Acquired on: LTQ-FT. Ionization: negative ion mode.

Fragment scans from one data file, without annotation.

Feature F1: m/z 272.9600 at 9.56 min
<peak_mz>114.985 158.894 199.012 228.997</peak_mz>
<rel_int>5.3 100.0 2.1 26.3</rel_int>

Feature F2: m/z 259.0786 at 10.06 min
<peak_mz>196.107 213.064 214.019 231.086</peak_mz>
<rel_int>5.5 100.0 2.1 26.9</rel_int>

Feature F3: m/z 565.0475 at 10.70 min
<peak_mz>211.084 323.193 385.117 403.190</peak_mz>
<rel_int>2.7 100.0 2.2 2.3</rel_int>

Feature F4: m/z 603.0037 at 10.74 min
<peak_mz>211.129 241.173 323.112 329.109 359.074 377.166 419.098 423.207 440.235 441.071 470.165 483.202 491.152 560.177 585.167</peak_mz>
<rel_int>3.7 3.9 100.0 3.8 5.4 6.0 2.1 2.6 2.6 27.6 9.1 33.9 3.8 52.7 23.4</rel_int>

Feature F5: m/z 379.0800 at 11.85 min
<peak_mz>215.103 217.091 341.222 342.189 343.232</peak_mz>
<rel_int>2.4 9.2 100.0 30.4 9.5</rel_int>

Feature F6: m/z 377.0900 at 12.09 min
<peak_mz>215.097 341.182</peak_mz>
<rel_int>9.3 100.0</rel_int>

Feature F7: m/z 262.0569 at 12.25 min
<peak_mz>95.995 128.029 138.062 139.995 142.009 155.954 158.084 171.995 200.097 202.018 218.039 218.986 244.032</peak_mz>
<rel_int>19.9 7.2 2.8 3.7 59.9 3.1 100.0 8.7 16.1 99.1 21.9 7.0 7.5</rel_int>

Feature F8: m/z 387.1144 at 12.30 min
<peak_mz>341.182</peak_mz>
<rel_int>100.0</rel_int>

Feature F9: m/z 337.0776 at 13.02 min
<peak_mz>277.112 278.141</peak_mz>
<rel_int>100.0 11.4</rel_int>

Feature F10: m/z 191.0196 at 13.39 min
<peak_mz>110.897 129.012 172.904</peak_mz>
<rel_int>100.0 3.3 23.9</rel_int>

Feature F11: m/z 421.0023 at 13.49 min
<peak_mz>190.996</peak_mz>
<rel_int>100.0</rel_int>

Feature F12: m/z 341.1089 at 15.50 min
<peak_mz>100.950 113.028 118.972 130.956 142.966 160.957 179.047 243.108 244.963 249.024 257.051 267.231 281.124 295.116 296.822 321.175 323.033</peak_mz>
<rel_int>6.5 16.4 30.3 4.8 26.4 24.4 100.0 2.4 2.6 3.7 4.7 6.2 5.5 12.2 3.2 3.3 3.0</rel_int>

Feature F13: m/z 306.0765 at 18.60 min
<peak_mz>128.103 143.019 160.030 177.102 179.116 210.187 212.980 254.219 272.123 288.154</peak_mz>
<rel_int>8.0 10.0 10.5 8.1 10.5 5.6 2.1 95.2 100.0 61.8</rel_int>

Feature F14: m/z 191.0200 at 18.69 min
<peak_mz>110.992 129.052 172.973</peak_mz>
<rel_int>100.0 2.6 23.3</rel_int>

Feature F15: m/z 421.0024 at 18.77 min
<peak_mz>190.997 273.094 317.040 403.099</peak_mz>
<rel_int>100.0 2.0 4.0 8.6</rel_int>

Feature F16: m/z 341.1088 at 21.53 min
<peak_mz>100.929 112.981 118.881 125.057 130.926 143.058 160.982 179.049 226.081 238.022 283.293 293.102 295.116 323.054</peak_mz>
<rel_int>4.7 31.8 10.5 3.5 6.7 30.3 15.4 100.0 18.8 3.0 3.3 2.1 13.2 7.3</rel_int>

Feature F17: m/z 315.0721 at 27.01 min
<peak_mz>107.992 108.999 151.179 152.038 153.025 163.135 164.927 176.987 179.003 181.147 195.136 206.962 219.018 225.186 297.359 299.304</peak_mz>
<rel_int>4.2 8.6 4.9 29.7 100.0 5.8 14.2 3.1 2.2 4.8 5.2 7.6 2.7 10.0 2.0 3.0</rel_int>

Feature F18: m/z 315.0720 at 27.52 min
<peak_mz>107.978 108.995 151.991 153.011 163.005 165.005 179.077 181.044 195.029 207.026 225.149</peak_mz>
<rel_int>6.6 9.1 35.9 100.0 9.7 12.1 3.7 3.6 4.0 3.8 9.1</rel_int>

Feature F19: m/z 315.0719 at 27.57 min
<peak_mz>107.955 108.933 151.018 151.981 153.067 162.936 165.046 178.980 181.177 193.091 195.102 207.037 225.096</peak_mz>
<rel_int>5.0 9.7 6.7 39.8 100.0 9.4 15.0 3.3 2.5 2.7 4.1 3.1 6.4</rel_int>

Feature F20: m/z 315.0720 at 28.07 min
<peak_mz>107.924 108.975 151.000 151.943 153.023 162.947 165.015 176.823 179.144 181.134 193.007 195.096 225.146 268.976 271.158 297.222</peak_mz>
<rel_int>4.1 9.2 5.5 41.0 100.0 9.5 18.0 2.3 2.4 5.6 2.6 5.4 5.9 3.6 2.8 3.2</rel_int>

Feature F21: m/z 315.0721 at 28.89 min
<peak_mz>107.886 108.959 135.016 151.192 151.998 153.025 163.008 164.986 179.095 181.031 194.930 219.143 225.097 271.230 297.046</peak_mz>
<rel_int>5.2 9.0 3.4 8.6 35.4 100.0 7.8 17.5 2.5 5.6 5.4 2.4 7.4 2.8 2.8</rel_int>

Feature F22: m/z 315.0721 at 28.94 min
<peak_mz>107.913 108.956 120.989 135.069 151.071 151.945 153.023 163.026 165.020 179.086 180.963 195.116 225.135</peak_mz>
<rel_int>4.2 5.8 2.2 3.0 5.1 27.4 100.0 8.7 12.3 2.3 2.3 4.4 8.5</rel_int>

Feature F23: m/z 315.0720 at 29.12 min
<peak_mz>107.992 108.951 151.033 152.013 152.942 154.050 163.036 165.013 176.920 179.026 181.138 195.033 207.096 225.030</peak_mz>
<rel_int>6.9 10.0 5.2 41.1 100.0 10.7 9.4 12.6 2.1 2.1 2.7 4.1 4.3 6.9</rel_int>

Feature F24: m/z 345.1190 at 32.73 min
<peak_mz>299.142</peak_mz>
<rel_int>100.0</rel_int>

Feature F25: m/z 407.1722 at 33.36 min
<peak_mz>203.060</peak_mz>
<rel_int>100.0</rel_int>

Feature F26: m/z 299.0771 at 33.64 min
<peak_mz>92.980 136.950</peak_mz>
<rel_int>2.6 100.0</rel_int>

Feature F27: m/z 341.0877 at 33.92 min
<peak_mz>106.959 134.948 161.046 178.995</peak_mz>
<rel_int>5.1 100.0 2.4 81.5</rel_int>

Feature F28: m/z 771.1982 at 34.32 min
<peak_mz>301.104 609.296</peak_mz>
<rel_int>2.5 100.0</rel_int>

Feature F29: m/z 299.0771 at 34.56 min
<peak_mz>136.939</peak_mz>
<rel_int>100.0</rel_int>

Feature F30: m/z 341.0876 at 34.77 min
<peak_mz>134.999 136.033 137.008 179.007 181.053</peak_mz>
<rel_int>4.1 4.0 5.3 4.1 100.0</rel_int>

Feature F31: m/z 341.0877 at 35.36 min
<peak_mz>135.008 179.027 295.137 323.336</peak_mz>
<rel_int>9.5 100.0 3.4 2.1</rel_int>

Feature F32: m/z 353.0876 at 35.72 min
<peak_mz>135.000 173.034 178.983 191.018</peak_mz>
<rel_int>5.5 100.0 54.3 19.6</rel_int>

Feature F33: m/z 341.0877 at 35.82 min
<peak_mz>135.043 178.993</peak_mz>
<rel_int>6.6 100.0</rel_int>

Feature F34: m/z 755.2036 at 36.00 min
<peak_mz>593.298 594.359</peak_mz>
<rel_int>100.0 31.1</rel_int>

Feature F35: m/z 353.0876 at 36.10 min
<peak_mz>173.117 179.043 191.043 192.127</peak_mz>
<rel_int>13.1 12.9 100.0 2.3</rel_int>

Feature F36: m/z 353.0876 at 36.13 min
<peak_mz>173.024 179.112 191.029</peak_mz>
<rel_int>8.5 8.5 100.0</rel_int>

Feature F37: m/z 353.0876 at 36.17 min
<peak_mz>173.060 179.103 191.030</peak_mz>
<rel_int>6.4 6.5 100.0</rel_int>

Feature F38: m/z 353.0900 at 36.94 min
<peak_mz>179.101 191.062</peak_mz>
<rel_int>3.5 100.0</rel_int>

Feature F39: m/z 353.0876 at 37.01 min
<peak_mz>179.105 191.028</peak_mz>
<rel_int>4.3 100.0</rel_int>

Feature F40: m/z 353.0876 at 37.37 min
<peak_mz>179.084 191.039</peak_mz>
<rel_int>4.8 100.0</rel_int>

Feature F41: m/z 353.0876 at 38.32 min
<peak_mz>178.961 191.045 192.039</peak_mz>
<rel_int>4.6 100.0 29.1</rel_int>

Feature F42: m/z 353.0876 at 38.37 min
<peak_mz>179.080 191.030</peak_mz>
<rel_int>3.8 100.0</rel_int>

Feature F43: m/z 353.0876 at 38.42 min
<peak_mz>179.086 191.035</peak_mz>
<rel_int>3.6 100.0</rel_int>

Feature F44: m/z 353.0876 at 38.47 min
<peak_mz>179.037 191.038</peak_mz>
<rel_int>4.2 100.0</rel_int>

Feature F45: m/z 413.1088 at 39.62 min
<peak_mz>163.020 249.118 267.115</peak_mz>
<rel_int>3.6 6.1 100.0</rel_int>

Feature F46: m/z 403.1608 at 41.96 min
<peak_mz>143.033 161.022 179.049 180.106 223.118 224.209 359.228</peak_mz>
<rel_int>3.0 3.1 29.1 2.8 100.0 18.7 6.0</rel_int>

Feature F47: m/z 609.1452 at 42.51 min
<peak_mz>255.143 271.210 300.092 301.095 343.199 591.315</peak_mz>
<rel_int>4.3 5.6 28.0 100.0 6.4 2.1</rel_int>

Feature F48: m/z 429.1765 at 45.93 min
<peak_mz>143.114 161.178 179.004 187.151 205.161 206.148 249.124 250.189 385.204 386.197 411.429</peak_mz>
<rel_int>7.2 19.4 25.4 3.3 51.4 6.1 100.0 5.9 24.6 3.0 4.0</rel_int>

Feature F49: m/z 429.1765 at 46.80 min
<peak_mz>143.097 161.137 178.980 187.195 205.160 249.113 385.283 411.245</peak_mz>
<rel_int>2.9 13.7 13.9 2.2 41.3 100.0 14.2 2.3</rel_int>

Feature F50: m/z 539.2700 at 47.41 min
<peak_mz>215.235 359.365 377.376 378.361 521.395 522.419</peak_mz>
<rel_int>6.7 14.2 100.0 20.9 43.0 12.1</rel_int>

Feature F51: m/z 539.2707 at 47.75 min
<peak_mz>215.221 359.403 377.366 378.403 401.336 521.494</peak_mz>
<rel_int>6.3 9.3 100.0 2.0 3.5 27.0</rel_int>
